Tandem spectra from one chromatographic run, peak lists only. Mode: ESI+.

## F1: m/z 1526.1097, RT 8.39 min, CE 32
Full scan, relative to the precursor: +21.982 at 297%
Ion m/z: 125.000 169.561 184.073 185.077 213.207 744.553 782.571 783.576 784.581 1526.113
Abund: 11 2 100 3 2 3 4 2 3 60

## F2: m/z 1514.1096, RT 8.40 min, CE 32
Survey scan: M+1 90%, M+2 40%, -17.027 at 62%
Ion m/z: 124.999 168.228 184.073 732.554 782.570 1514.111
Abund: 13 2 100 4 4 67

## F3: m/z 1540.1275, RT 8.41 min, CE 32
Ion m/z: 124.999 171.118 184.073 758.570 782.570 1540.127
Abund: 13 3 100 3 3 69

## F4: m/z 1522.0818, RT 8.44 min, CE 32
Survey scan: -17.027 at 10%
Ion m/z: 125.000 184.073 732.554 758.570 759.573 782.571
Abund: 12 100 19 51 3 4

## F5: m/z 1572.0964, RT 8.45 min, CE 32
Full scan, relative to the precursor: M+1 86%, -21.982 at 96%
Ion m/z: 125.000 184.073 185.076 782.570 783.573 784.584 808.586 809.589
Abund: 11 100 6 28 25 3 11 11

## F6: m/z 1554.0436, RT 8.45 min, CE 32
Ion m/z: 117.069 119.085 125.000 131.085 184.073 185.076 623.504 624.508 649.519 650.521 758.570 759.574 764.523 790.539
Abund: 5 4 13 6 100 8 79 4 86 4 5 6 52 63

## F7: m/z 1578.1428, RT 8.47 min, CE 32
Ion m/z: 125.000 175.453 184.073 185.076 758.569 759.573 820.585 821.589 1578.152
Abund: 13 3 100 6 3 3 3 3 3

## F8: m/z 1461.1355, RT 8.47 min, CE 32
Ion m/z: 124.999 184.073 185.076 703.575 704.578 758.570 759.573 1461.141
Abund: 13 100 7 3 3 2 2 2

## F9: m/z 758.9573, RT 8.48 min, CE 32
Ion m/z: 60.081 86.096 125.000 184.073
Abund: 4 18 11 100

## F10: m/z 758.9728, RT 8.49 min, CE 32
Ion m/z: 60.081 86.096 125.000 184.073 185.077
Abund: 4 19 11 100 2

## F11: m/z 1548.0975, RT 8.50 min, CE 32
Ion m/z: 125.000 184.073 185.076 758.570 759.573 784.584 785.588
Abund: 11 100 6 32 30 9 8

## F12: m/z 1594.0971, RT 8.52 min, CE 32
Ion m/z: 125.000 184.073 185.076 186.077 758.570 759.574
Abund: 12 100 9 2 16 16

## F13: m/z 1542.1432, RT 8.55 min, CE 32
Ion m/z: 124.999 171.342 184.073 758.570 784.585 1542.143
Abund: 12 3 100 4 4 76

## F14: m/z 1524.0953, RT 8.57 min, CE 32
Ion m/z: 125.000 184.073 758.571 759.573 784.586 785.587
Abund: 11 100 20 4 44 3

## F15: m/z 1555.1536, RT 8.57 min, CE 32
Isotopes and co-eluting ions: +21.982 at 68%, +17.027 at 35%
Ion m/z: 124.999 172.899 184.073 185.076 625.518 649.519 772.587 784.585 790.539
Abund: 12 3 100 3 2 3 3 4 2

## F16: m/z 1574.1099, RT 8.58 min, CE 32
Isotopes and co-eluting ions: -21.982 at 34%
Ion m/z: 124.999 184.073 784.585 834.601 835.604
Abund: 13 100 3 77 5

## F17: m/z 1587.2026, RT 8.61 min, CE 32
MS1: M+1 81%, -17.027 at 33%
Ion m/z: 124.999 176.348 184.073 753.614 834.602 1587.202
Abund: 13 3 100 4 4 79

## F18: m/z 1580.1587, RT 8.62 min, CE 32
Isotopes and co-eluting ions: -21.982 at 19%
Ion m/z: 124.999 175.566 184.073 746.569 834.601 1580.160
Abund: 12 3 100 4 4 69

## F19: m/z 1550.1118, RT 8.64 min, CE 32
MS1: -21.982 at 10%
Ion m/z: 124.999 184.073 784.585 834.601 835.605
Abund: 12 100 3 75 5

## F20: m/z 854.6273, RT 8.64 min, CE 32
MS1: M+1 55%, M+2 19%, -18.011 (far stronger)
Ion m/z: 60.081 86.096 124.999 184.073 854.628
Abund: 4 19 12 100 32

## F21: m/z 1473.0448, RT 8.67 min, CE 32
Ion m/z: 125.000 184.073 185.076 810.602 811.605
Abund: 12 100 6 35 37

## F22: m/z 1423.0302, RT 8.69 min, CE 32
Ion m/z: 124.999 184.073 185.076 760.586 761.589
Abund: 12 100 7 36 34

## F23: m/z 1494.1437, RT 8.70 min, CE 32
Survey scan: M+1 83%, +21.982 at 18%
Ion m/z: 124.999 166.009 184.073 734.570 760.585 1494.143
Abund: 12 2 100 3 3 64

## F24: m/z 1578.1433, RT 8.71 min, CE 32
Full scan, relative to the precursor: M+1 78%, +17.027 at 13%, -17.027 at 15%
Ion m/z: 125.000 184.073 185.076 760.586 761.589 786.601 787.605 810.602 811.606
Abund: 11 100 6 21 18 14 13 3 3

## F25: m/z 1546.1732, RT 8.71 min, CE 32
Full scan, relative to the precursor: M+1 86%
Ion m/z: 124.999 171.790 184.073 185.076 760.586 786.601 1546.173
Abund: 12 3 100 2 3 3 77

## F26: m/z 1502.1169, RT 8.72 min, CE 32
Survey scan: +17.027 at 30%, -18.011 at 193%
Ion m/z: 124.999 184.073 185.076 301.009 734.569 735.567 760.585 761.589
Abund: 11 100 6 2 2 2 37 37

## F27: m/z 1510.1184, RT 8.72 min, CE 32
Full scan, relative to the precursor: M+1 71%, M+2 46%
Ion m/z: 125.000 184.073 760.585 761.590 786.602
Abund: 10 100 51 4 17

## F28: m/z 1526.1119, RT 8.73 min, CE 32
Ion m/z: 125.000 184.073 185.076 734.570 735.573
Abund: 11 100 7 42 35

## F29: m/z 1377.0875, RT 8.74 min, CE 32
Ion m/z: 125.000 181.976 184.073 300.992 460.930 760.587
Abund: 11 4 100 34 5 51

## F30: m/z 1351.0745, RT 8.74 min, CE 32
Ion m/z: 133.119 184.074 217.222 300.981 320.187 357.169 742.125 761.593
Abund: 35 100 61 49 39 31 39 52

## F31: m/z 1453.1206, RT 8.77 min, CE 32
Ion m/z: 125.000 184.073 185.077 300.975 786.602 787.606
Abund: 10 100 7 7 29 29

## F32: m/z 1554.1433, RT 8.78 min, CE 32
Ion m/z: 124.999 184.073 786.601 787.605
Abund: 12 100 71 4

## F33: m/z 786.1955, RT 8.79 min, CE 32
Ion m/z: 60.081 71.073 86.096 124.999 184.073
Abund: 5 2 22 14 100

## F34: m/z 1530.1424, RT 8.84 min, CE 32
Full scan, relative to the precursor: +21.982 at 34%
Ion m/z: 124.999 184.073 760.584 761.590 762.593 786.601 812.616
Abund: 10 100 3 4 3 23 34

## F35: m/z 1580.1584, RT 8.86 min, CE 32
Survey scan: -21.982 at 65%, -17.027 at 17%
Ion m/z: 124.999 184.073 774.602 812.617 813.619 862.632
Abund: 11 100 3 56 4 6

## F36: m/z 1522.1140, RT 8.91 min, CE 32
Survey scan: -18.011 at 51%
Ion m/z: 125.000 184.073 185.076 341.304 361.273 392.292 603.535 611.540 629.550 744.552 752.559 770.569 778.576 789.621
Abund: 7 72 5 6 21 21 10 6 100 5 41 54 7 5

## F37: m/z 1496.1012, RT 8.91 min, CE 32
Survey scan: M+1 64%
Ion m/z: 105.070 109.101 119.085 121.101 184.073 294.314 361.273 392.292 484.281 603.534 604.537 611.540 744.554 752.560
Abund: 4 5 4 3 24 3 22 21 3 100 5 8 51 49

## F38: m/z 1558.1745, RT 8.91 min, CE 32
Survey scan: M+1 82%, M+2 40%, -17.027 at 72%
Ion m/z: 125.000 184.073 788.617 789.621 814.633
Abund: 11 100 54 5 5

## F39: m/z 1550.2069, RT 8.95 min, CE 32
Ion m/z: 124.999 172.238 184.073 762.602 788.617 1550.205
Abund: 12 3 100 3 3 77

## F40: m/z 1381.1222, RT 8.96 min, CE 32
Ion m/z: 125.000 140.977 184.073 185.077 217.205 261.090 300.994 335.343 762.603 788.616 789.617
Abund: 14 7 100 9 11 7 9 7 8 16 26

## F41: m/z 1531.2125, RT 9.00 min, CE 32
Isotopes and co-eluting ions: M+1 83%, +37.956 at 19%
Ion m/z: 124.999 184.073 759.639 785.654
Abund: 11 100 19 34

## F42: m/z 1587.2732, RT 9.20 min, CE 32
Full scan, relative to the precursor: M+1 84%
Ion m/z: 125.000 184.073 787.669 813.685 814.686
Abund: 11 100 19 34 3

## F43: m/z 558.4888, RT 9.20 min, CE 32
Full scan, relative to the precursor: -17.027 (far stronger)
Ion m/z: 57.070 71.897 78.102 81.069 95.049 95.085 151.112 159.166 264.268 267.210 300.980 351.909 476.445 523.453
Abund: 33 28 28 42 73 35 51 31 79 100 90 29 29 38

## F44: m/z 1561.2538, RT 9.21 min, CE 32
Ion m/z: 124.999 184.073 787.669 788.672
Abund: 10 100 53 3

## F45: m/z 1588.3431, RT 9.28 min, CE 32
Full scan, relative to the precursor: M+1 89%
Ion m/z: 125.000 184.073 787.671 801.685 1588.339
Abund: 12 100 5 6 61

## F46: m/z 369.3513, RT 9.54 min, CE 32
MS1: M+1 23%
Ion m/z: 57.070 69.070 71.085 81.070 83.085 85.101 95.085 109.101 135.116 147.117 149.132 161.132 175.148 369.347
Abund: 14 6 10 14 8 6 15 12 8 12 5 12 6 100

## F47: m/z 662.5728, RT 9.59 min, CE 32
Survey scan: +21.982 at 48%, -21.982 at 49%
Ion m/z: 57.070 67.054 71.085 81.070 95.085 109.101 269.226 287.236 327.078 341.305 361.272 369.351 495.265 627.535
Abund: 28 19 20 26 24 15 17 24 18 100 14 28 26 26

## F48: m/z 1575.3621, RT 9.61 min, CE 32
Ion m/z: 184.073 251.079 252.268 264.268 265.272 282.278 283.282 300.979 331.045 614.622 615.629 632.634 633.637 953.541
Abund: 5 9 9 100 24 11 3 3 12 5 3 68 49 5

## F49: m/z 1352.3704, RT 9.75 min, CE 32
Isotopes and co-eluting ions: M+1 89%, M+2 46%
Ion m/z: 149.045 167.055 221.084 225.043 239.095 285.008 299.061 300.062 355.069 356.070 359.028 429.088 430.089 503.106
Abund: 29 51 31 65 86 30 98 28 100 39 42 74 35 26

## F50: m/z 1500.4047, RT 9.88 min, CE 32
Ion m/z: 149.044 167.055 221.084 225.043 239.095 295.103 299.061 300.062 355.069 356.070 359.028 429.088 430.088 503.107
Abund: 27 53 33 69 97 25 100 25 95 32 41 69 35 30

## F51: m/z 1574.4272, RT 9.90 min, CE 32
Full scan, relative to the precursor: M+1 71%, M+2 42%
Ion m/z: 149.045 167.055 221.084 225.043 239.095 285.009 299.061 300.062 355.069 356.070 359.028 429.088 430.089 503.106
Abund: 32 51 37 76 93 30 100 27 94 30 41 63 28 29

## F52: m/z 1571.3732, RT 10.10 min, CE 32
Ion m/z: 109.101 121.100 136.000 184.073 217.203 311.511 575.504 576.507 577.519 578.518 601.517 602.519 874.782 875.791
Abund: 28 16 12 21 20 13 84 47 96 36 100 50 65 84

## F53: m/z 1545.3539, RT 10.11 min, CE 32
Ion m/z: 109.102 184.073 214.129 262.306 300.996 549.491 551.506 552.503 575.503 576.507 577.520 578.521 848.764 849.766
Abund: 15 56 47 14 21 27 27 14 100 35 32 14 42 60

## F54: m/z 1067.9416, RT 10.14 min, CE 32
Ion m/z: 86.096 124.999 184.073 783.673 1067.942
Abund: 16 11 100 3 16

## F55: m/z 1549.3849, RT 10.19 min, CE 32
Ion m/z: 114.129 121.102 212.885 265.252 300.974 301.008 577.518 578.519 603.535 604.536 840.303 876.800 877.805 1208.073
Abund: 11 12 45 16 18 18 100 51 52 28 11 47 49 10

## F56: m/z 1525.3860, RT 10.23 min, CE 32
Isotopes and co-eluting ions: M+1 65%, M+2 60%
Ion m/z: 107.085 109.101 121.101 123.117 135.117 184.073 217.203 265.253 272.047 575.504 577.517 603.534 846.106 876.800
Abund: 4 11 8 8 6 6 6 6 4 5 100 52 4 53

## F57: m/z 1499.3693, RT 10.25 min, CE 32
Ion m/z: 109.101 217.190 217.211 551.501 552.501 577.518 578.521 850.779 851.779 985.103 1031.521
Abund: 16 15 11 36 30 100 59 34 40 12 12

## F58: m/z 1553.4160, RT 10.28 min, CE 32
Ion m/z: 109.101 300.992 431.748 577.517 578.522 603.530 604.539 605.552 606.551 631.565 632.567 904.831 905.839 1345.881
Abund: 22 58 12 78 39 31 21 96 59 65 47 80 100 14

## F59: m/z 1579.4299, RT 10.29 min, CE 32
Ion m/z: 109.101 120.911 121.101 184.073 217.197 603.531 604.539 631.565 632.565 633.588 930.853 931.845 1004.938 1509.031
Abund: 54 37 38 98 61 46 52 100 86 42 55 58 41 36

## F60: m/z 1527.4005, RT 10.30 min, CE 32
Ion m/z: 109.101 123.116 301.000 577.520 578.520 579.535 580.535 605.549 606.552 631.567 878.813 879.823 904.822 905.829
Abund: 14 14 18 82 51 59 35 100 56 14 56 58 19 16

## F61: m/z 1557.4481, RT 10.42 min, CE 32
Ion m/z: 109.102 184.073 300.975 301.016 577.517 578.530 605.555 607.562 608.570 633.579 634.587 814.371 906.845 907.843
Abund: 19 28 89 37 92 35 34 60 47 100 63 18 64 60

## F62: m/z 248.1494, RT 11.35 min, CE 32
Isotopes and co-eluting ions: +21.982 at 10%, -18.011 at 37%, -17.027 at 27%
Ion m/z: 71.049 97.065 99.044 101.060 111.044 111.080 113.059 137.096 153.091 171.065 195.101 213.112 231.122 248.146
Abund: 54 43 52 53 39 39 64 58 33 53 34 51 31 100

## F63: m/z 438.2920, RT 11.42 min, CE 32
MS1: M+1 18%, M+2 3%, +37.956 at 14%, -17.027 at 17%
Ion m/z: 60.081 69.070 89.060 95.085 97.065 99.044 100.112 109.101 123.080 142.159 184.206 202.216 203.220 239.148
Abund: 2 3 3 2 3 2 3 2 2 33 2 100 2 4

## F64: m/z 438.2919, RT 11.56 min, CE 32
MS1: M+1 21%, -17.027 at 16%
Ion m/z: 69.070 89.060 97.065 99.044 100.112 109.101 123.080 142.159 202.216 239.148
Abund: 3 3 3 3 4 2 3 29 100 4

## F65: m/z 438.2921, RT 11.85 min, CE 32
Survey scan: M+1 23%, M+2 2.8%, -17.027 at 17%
Ion m/z: 69.070 89.060 97.065 99.044 100.112 142.159 202.216 239.148
Abund: 2 3 3 2 3 30 100 4

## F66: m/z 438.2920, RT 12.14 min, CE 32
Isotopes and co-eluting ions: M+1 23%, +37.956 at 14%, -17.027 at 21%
Ion m/z: 89.059 97.065 99.044 100.112 123.080 142.159 184.206 202.216 239.149
Abund: 2 2 2 3 2 36 2 100 3

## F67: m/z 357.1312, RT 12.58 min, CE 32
Ion m/z: 67.054 72.081 81.070 90.977 93.070 95.085 97.065 109.065 109.101 111.080 123.080 265.253 288.921 357.131
Abund: 5 7 8 6 6 7 10 6 5 6 9 5 5 100

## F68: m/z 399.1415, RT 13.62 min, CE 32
Ion m/z: 95.085 97.065 109.065 109.101 123.041 123.080 137.057 180.054 181.084 267.122 269.078 269.136 300.972 399.142
Abund: 16 27 15 15 27 28 27 15 15 15 24 17 16 100

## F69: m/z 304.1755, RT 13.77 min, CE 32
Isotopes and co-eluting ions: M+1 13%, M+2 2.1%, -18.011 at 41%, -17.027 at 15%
Ion m/z: 97.065 99.044 101.060 109.065 111.080 113.060 121.101 123.080 127.075 169.086 185.117 269.138 287.149 304.178
Abund: 88 67 67 67 49 71 45 59 68 93 47 62 100 53

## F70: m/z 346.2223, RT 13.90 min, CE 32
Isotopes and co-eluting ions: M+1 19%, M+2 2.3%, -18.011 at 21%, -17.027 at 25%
Ion m/z: 69.070 95.085 97.065 99.044 101.060 111.080 113.059 115.075 123.080 311.148 311.186 329.159 329.196 346.227
Abund: 29 31 89 87 54 58 100 27 53 30 30 44 49 56

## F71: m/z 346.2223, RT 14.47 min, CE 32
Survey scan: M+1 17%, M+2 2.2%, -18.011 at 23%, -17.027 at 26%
Ion m/z: 95.085 97.065 99.044 101.060 111.080 113.060 115.075 121.101 123.080 137.096 169.086 311.147 329.158 329.196
Abund: 35 100 75 43 62 94 24 26 61 28 26 29 50 35

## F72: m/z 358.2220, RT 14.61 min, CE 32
Ion m/z: 57.070 81.070 83.085 95.085 97.065 109.065 109.101 111.080 113.060 121.101 123.080 169.086 323.185 341.197
Abund: 63 90 72 88 72 77 100 93 75 63 95 63 63 98

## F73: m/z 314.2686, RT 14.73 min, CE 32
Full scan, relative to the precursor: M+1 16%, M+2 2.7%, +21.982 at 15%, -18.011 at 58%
Ion m/z: 57.070 67.054 69.070 71.085 81.070 83.085 91.054 95.085 97.101 109.101 121.101 261.221 279.232 297.242
Abund: 31 36 20 26 46 16 26 42 16 32 17 17 100 66

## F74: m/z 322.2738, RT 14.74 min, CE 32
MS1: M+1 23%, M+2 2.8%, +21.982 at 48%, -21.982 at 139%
Ion m/z: 57.034 67.054 81.070 93.069 95.085 97.065 107.085 109.101 111.080 113.060 121.101 123.080 136.086 322.278
Abund: 38 74 54 37 71 45 37 42 76 45 52 43 68 100

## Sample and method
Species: Mus musculus
Instrument: Thermo Q Exactive HF hybrid Orbitrap
Material: liver
Medium: standard chow diet
Dataset: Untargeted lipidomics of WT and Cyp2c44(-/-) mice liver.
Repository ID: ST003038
